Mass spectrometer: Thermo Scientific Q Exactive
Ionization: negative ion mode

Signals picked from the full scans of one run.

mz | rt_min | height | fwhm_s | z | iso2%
105.072 | 11.61 | 2.2e5 | 11 | - | -
371.386 | 11.61 | 2.0e5 | 15 | - | -
185.048 | 11.61 | 1.9e5 | 15 | - | -
116.031 | 11.61 | 1.4e5 | 6 | - | -
90.028 | 11.61 | 1.1e5 | 14 | - | -
180.060 | 11.61 | 7.6e4 | 8 | - | -
380.146 | 11.61 | 7.0e4 | 17 | - | -
543.193 | 11.61 | 5.8e4 | 17 | - | -
328.104 | 11.61 | 5.5e4 | 22 | - | -
136.040 | 11.61 | 5.2e4 | 10 | - | -
307.113 | 11.61 | 4.8e4 | 14 | - | -
118.000 | 11.63 | 4.4e5 | 18 | - | -
117.033 | 11.63 | 3.4e5 | 14 | - | -
123.005 | 11.63 | 3.1e5 | 17 | - | -
166.996 | 11.63 | 2.8e5 | 22 | 1 | -
105.003 | 11.63 | 2.6e5 | 22 | - | -
185.104 | 11.63 | 2.1e5 | 17 | - | -
183.993 | 11.63 | 1.9e5 | 21 | - | -
174.037 | 11.63 | 1.8e5 | 29 | - | -
99.027 | 11.63 | 1.6e5 | 24 | - | -
130.041 | 11.63 | 1.5e5 | 6 | - | -
143.035 | 11.63 | 9.3e4 | 19 | - | -
136.001 | 11.63 | 7.6e4 | 21 | - | -
185.051 | 11.63 | 6.8e4 | 10 | - | -
73.996 | 11.63 | 6.8e4 | 13 | - | -
275.108 | 11.63 | 6.3e4 | 15 | - | -
243.972 | 11.63 | 6.3e4 | 17 | - | -
185.111 | 11.63 | 5.4e4 | 15 | - | -
114.992 | 11.63 | 5.2e4 | 22 | - | -
229.066 | 11.66 | 4.1e5 | 18 | - | -
222.047 | 11.66 | 3.8e5 | 32 | - | -
102.046 | 11.66 | 3.6e5 | 14 | - | -
365.140 | 11.66 | 3.4e5 | 15 | - | -
211.073 | 11.66 | 3.3e5 | 18 | - | -
370.932 | 11.66 | 2.5e5 | 21 | - | -
201.071 | 11.66 | 2.2e5 | 24 | - | -
148.997 | 11.66 | 1.7e5 | 14 | - | -
228.082 | 11.66 | 1.3e5 | 15 | - | -
311.169 | 11.66 | 1.1e5 | 34 | - | -
325.184 | 11.66 | 1.1e5 | 32 | - | -
210.076 | 11.66 | 1.1e5 | 11 | - | -
249.069 | 11.66 | 1.1e5 | 32 | - | -
343.074 | 11.66 | 9.3e4 | 24 | - | -
89.991 | 11.66 | 6.1e4 | 21 | - | -
316.121 | 11.66 | 5.6e4 | 13 | - | -
564.225 | 11.68 | 4.2e5 | 28 | - | -
94.039 | 11.68 | 3.6e5 | 17 | - | -
369.153 | 11.68 | 3.6e5 | 19 | - | -
110.045 | 11.68 | 3.3e5 | 15 | - | -
379.383 | 11.68 | 2.7e5 | 21 | - | -
371.390 | 11.68 | 2.5e5 | 13 | - | -
243.091 | 11.68 | 2.5e5 | 21 | - | -
453.163 | 11.68 | 2.4e5 | 22 | - | -
186.077 | 11.68 | 2.3e5 | 18 | - | -
88.040 | 11.68 | 2.3e5 | 19 | - | -
120.045 | 11.68 | 2.2e5 | 14 | - | -
232.077 | 11.68 | 1.9e5 | 14 | - | -
219.010 | 11.68 | 1.9e5 | 13 | - | -
317.118 | 11.68 | 1.8e5 | 29 | - | -
86.051 | 11.68 | 1.7e5 | 18 | - | -
370.929 | 11.68 | 1.6e5 | 22 | - | -
151.059 | 11.68 | 1.6e5 | 21 | - | -
161.045 | 11.68 | 1.5e5 | 22 | - | -
430.177 | 11.68 | 1.5e5 | 17 | - | -
331.114 | 11.68 | 9.1e4 | 20 | - | -
156.067 | 11.68 | 8.8e4 | 31 | - | -
397.156 | 11.68 | 8.3e4 | 19 | - | -
372.160 | 11.68 | 7.6e4 | 17 | - | -
288.054 | 11.68 | 7.0e4 | 8 | - | -
116.025 | 11.68 | 7.0e4 | 24 | - | -
182.066 | 11.68 | 6.3e4 | 19 | - | -
223.157 | 11.68 | 6.2e4 | 14 | - | -
559.209 | 11.68 | 5.5e4 | 18 | - | -
469.136 | 11.68 | 5.4e4 | 13 | - | -
370.384 | 11.68 | 5.1e4 | 13 | - | -
138.067 | 11.68 | 5.0e4 | 22 | - | -
393.142 | 11.70 | 4.4e5 | 31 | - | -
377.139 | 11.70 | 4.2e5 | 27 | - | -
135.048 | 11.70 | 3.9e5 | 19 | - | -
309.132 | 11.70 | 3.8e5 | 18 | - | -
120.057 | 11.70 | 3.6e5 | 19 | - | -
239.077 | 11.70 | 3.5e5 | 19 | 1 | -
373.126 | 11.70 | 3.1e5 | 27 | - | -
77.015 | 11.70 | 2.4e5 | 37 | - | -
205.051 | 11.70 | 2.4e5 | 32 | - | -
104.062 | 11.70 | 2.4e5 | 19 | - | -
316.171 | 11.70 | 2.2e5 | 22 | - | -
71.013 | 11.70 | 1.8e5 | 29 | - | -
221.157 | 11.70 | 1.7e5 | 25 | - | -
278.118 | 11.70 | 1.2e5 | 17 | - | -
165.059 | 11.70 | 1.1e5 | 14 | - | -
107.042 | 11.70 | 1.1e5 | 22 | - | -
152.056 | 11.70 | 1.1e5 | 15 | - | -
130.041 | 11.70 | 9.9e4 | 23 | - | -
95.976 | 11.70 | 9.2e4 | 13 | - | -
619.244 | 11.70 | 8.1e4 | 7 | - | -
392.139 | 11.70 | 6.6e4 | 25 | - | -
378.382 | 11.70 | 6.4e4 | 26 | - | -
353.150 | 11.70 | 6.4e4 | 17 | - | -
377.912 | 11.70 | 6.2e4 | 27 | - | -
